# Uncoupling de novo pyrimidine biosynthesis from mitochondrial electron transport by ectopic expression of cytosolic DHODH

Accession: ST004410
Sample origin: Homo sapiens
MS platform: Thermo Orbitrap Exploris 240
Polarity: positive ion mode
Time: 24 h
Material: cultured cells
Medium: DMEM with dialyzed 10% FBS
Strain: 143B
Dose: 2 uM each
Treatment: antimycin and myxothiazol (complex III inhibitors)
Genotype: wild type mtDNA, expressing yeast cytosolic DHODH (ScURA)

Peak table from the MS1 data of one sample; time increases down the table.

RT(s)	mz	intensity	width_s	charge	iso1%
874	655.331	4.7e5	15	-	-
874	708.313	4.7e5	15	2	53
874	624.331	4.6e5	13	2	57
874	168.941	4.3e5	16	-	-
874	526.832	4.1e5	17	-	-
874	226.928	3.9e5	6	-	-
874	835.758	3.7e5	14	-	-
874	602.349	3.5e5	13	2	70
874	79.648	3.4e5	8	-	-
874	815.749	3.4e5	16	-	-
874	572.820	3.3e5	16	-	-
874	248.931	3.3e5	10	-	-
874	784.735	3.3e5	16	-	-
874	616.815	2.6e5	9	-	-
874	380.862	2.4e5	12	-	-
874	582.841	2.3e5	10	-	-
874	382.905	2.2e5	17	-	-
874	792.797	2.2e5	13	-	-
874	298.923	2.1e5	21	-	-
874	251.944	1.8e5	18	-	-
874	463.873	1.6e5	12	-	-
874	122.058	1.5e5	12	-	-
874	111.712	1.2e5	12	-	-
874	86.756	1.1e5	9	-	-
875	169.949	8.2e5	21	-	-
875	465.886	7.7e5	17	-	-
875	740.785	5.4e5	13	2	53
875	317.916	5.2e5	12	-	-
875	666.322	4.5e5	13	-	-
875	739.314	4.5e5	13	-	-
875	292.921	4.5e5	17	-	-
875	234.907	4.1e5	17	-	-
875	82.090	2.5e5	15	-	-
875	517.865	2.2e5	17	-	-
875	562.832	1.0e5	8	-	-
876	705.839	1.1e6	11	-	-
876	128.957	1.0e6	12	-	-
876	655.833	9.2e5	18	-	-
876	656.802	9.0e5	14	-	-
876	519.838	7.2e5	13	-	-
876	128.959	4.2e5	11	-	-
876	435.855	3.9e5	15	-	-
876	572.807	3.5e5	15	-	-
876	234.931	3.4e5	10	-	-
876	519.826	2.9e5	15	-	-
876	783.779	2.8e5	17	-	-
876	274.927	2.6e5	21	-	-
876	886.767	2.6e5	17	-	-
876	740.817	2.4e5	13	-	-
876	719.805	2.3e5	10	-	-
876	166.107	1.6e5	10	-	-
876	540.849	1.3e5	7	-	-
877	528.856	6.0e5	17	-	-
877	696.852	2.9e5	17	-	-
877	772.287	1.8e5	13	-	-
877	357.261	1.3e5	14	-	-
878	240.144	1.9e5	113	-	-
878	872.772	1.8e5	7	-	-
878	128.974	1.6e5	9	-	-
878	432.864	1.5e5	11	-	-
878	128.963	1.3e5	15	-	-
878	234.935	1.2e5	4	-	-
879	62.982	7.7e5	6	-	-
879	861.781	2.7e5	7	-	-
879	726.793	1.8e5	11	-	-
879	128.933	1.6e5	24	-	-
880	651.826	3.8e5	6	-	-
880	662.816	2.6e5	5	-	-
880	715.799	2.3e5	5	-	-
880	128.946	2.1e5	21	-	-
880	640.835	1.8e5	5	-	-
881	724.818	3.5e5	7	-	-
881	682.826	3.4e5	6	-	-
881	808.800	3.3e5	6	-	-
881	766.808	2.8e5	6	-	-
881	850.791	2.7e5	5	-	-
881	704.808	2.5e5	6	-	-
881	788.791	2.4e5	7	-	-
881	830.782	2.1e5	6	-	-
881	609.834	2.0e5	7	-	-
881	589.825	1.2e5	8	-	-
881	695.790	9.9e4	7	-	-
882	777.799	5.6e5	5	-	-
882	735.808	5.0e5	6	1	31
882	693.817	4.7e5	7	-	-
882	819.790	4.0e5	6	-	-
882	674.749	3.2e5	8	-	-
882	746.799	2.6e5	7	-	-
882	757.790	2.6e5	7	-	-
882	838.769	2.5e5	6	-	-
882	736.750	2.2e5	7	-	-
882	631.817	2.2e5	6	-	-
882	794.805	2.1e5	7	-	-
882	673.808	2.1e5	7	-	-
882	620.826	2.1e5	7	-	-
882	598.844	2.1e5	5	-	-
882	570.784	9.7e4	5	-	-
882	820.733	8.9e4	9	-	-
883	586.821	9.9e5	8	-	-
883	670.804	9.1e5	8	-	-
883	546.803	8.8e5	8	-	-
883	608.803	8.7e5	8	-	-
883	732.804	7.3e5	8	-	-
883	128.957	5.7e5	10	-	-
883	630.785	5.3e5	8	-	-
883	692.786	5.3e5	8	-	-
883	816.786	4.7e5	8	-	-
883	652.767	4.5e5	7	-	-
883	754.786	4.4e5	7	-	-
883	710.822	4.0e5	7	-	-
883	168.952	2.0e5	10	-	-
883	776.768	1.7e5	5	-	-
883	600.816	1.5e5	4	-	-
883	304.892	1.4e5	9	-	-
883	758.731	1.3e5	6	-	-
883	714.742	1.3e5	5	-	-
883	128.959	1.3e5	8	-	-
883	780.713	1.2e5	5	-	-
883	701.804	1.1e5	5	-	-
883	228.007	9.1e4	8	-	-
883	286.238	8.9e4	9	-	-
883	648.822	9.3e5	8	1	10
883	608.778	5.1e5	8	-	-
883	714.768	3.7e5	8	-	-
883	626.840	3.4e5	7	-	-
883	436.841	3.2e5	8	-	-
883	743.795	2.1e5	4	-	-
883	798.751	1.5e5	8	-	-
883	681.794	1.4e5	5	-	-
883	712.795	1.3e5	6	-	-
883	774.795	1.0e5	4	-	-
883	314.890	1.0e5	7	-	-
883	827.778	9.6e4	6	-	-
883	752.725	7.7e4	7	-	-
884	480.857	1.0e6	9	-	-
884	330.877	5.5e5	7	-	-
884	374.867	4.4e5	8	-	-
884	646.759	3.5e5	6	-	-
884	562.777	3.4e5	7	-	-
884	708.760	2.6e5	6	-	-
884	480.792	1.6e5	7	-	-
884	668.741	1.5e5	7	-	-
884	270.900	1.5e5	6	-	-
884	624.751	1.5e5	7	-	-
884	730.742	1.4e5	7	-	-
884	690.723	1.3e5	6	-	-
884	854.742	9.4e4	4	-	-
884	386.837	9.0e4	7	-	-
884	458.811	8.1e4	7	-	-
884	62.723	6.1e4	5	-	-
885	312.892	9.9e5	10	-	-
885	396.875	7.7e5	9	-	-
885	584.759	5.4e5	7	-	-
885	518.787	4.5e5	7	-	-
885	748.778	3.8e5	6	-	-
885	686.778	3.7e5	7	-	-
885	540.795	3.7e5	7	-	-
885	624.777	3.4e5	7	-	-
885	770.760	1.6e5	6	-	-
885	662.733	1.5e5	6	-	-
885	832.760	1.4e5	8	-	-
885	759.768	1.1e5	6	-	-
885	458.875	1.1e5	7	-	-
885	717.776	6.6e4	7	-	-
886	456.812	8.5e5	7	-	-
886	558.831	6.9e5	7	-	-
886	518.813	6.3e5	7	-	-
886	496.831	6.1e5	7	-	-
886	580.813	5.5e5	7	-	-
886	602.795	4.2e5	7	-	-
886	664.796	3.9e5	7	-	-
886	534.761	2.3e5	7	-	-
886	642.811	1.8e5	15	-	-
886	228.910	1.6e5	10	-	-
886	346.851	1.5e5	7	-	-
886	436.828	1.3e5	7	-	-
886	452.815	1.2e5	5	-	-
886	848.734	9.4e4	6	-	-
886	725.764	9.2e4	9	-	-
886	414.847	7.4e4	8	-	-
886	175.133	7.2e4	10	-	-
886	474.849	7.1e4	8	-	-
886	560.829	6.9e4	9	-	-
886	704.750	6.1e4	5	-	-
887	434.830	8.3e5	8	-	-
887	308.856	8.2e5	9	-	-
887	328.866	4.7e5	9	-	-
887	412.848	4.7e5	8	-	-
887	352.846	2.6e5	9	-	-
887	618.769	2.4e5	9	-	-
887	600.733	2.2e5	6	-	-
887	764.752	1.7e5	6	-	-
887	578.751	1.4e5	7	-	-
887	746.716	9.5e4	12	-	-
887	496.766	8.8e4	11	-	-
887	520.811	8.7e4	7	-	-
887	286.874	8.1e4	8	-	-
887	658.787	7.7e4	9	-	-
887	129.139	7.5e4	31	-	-
887	498.829	7.3e4	8	-	-
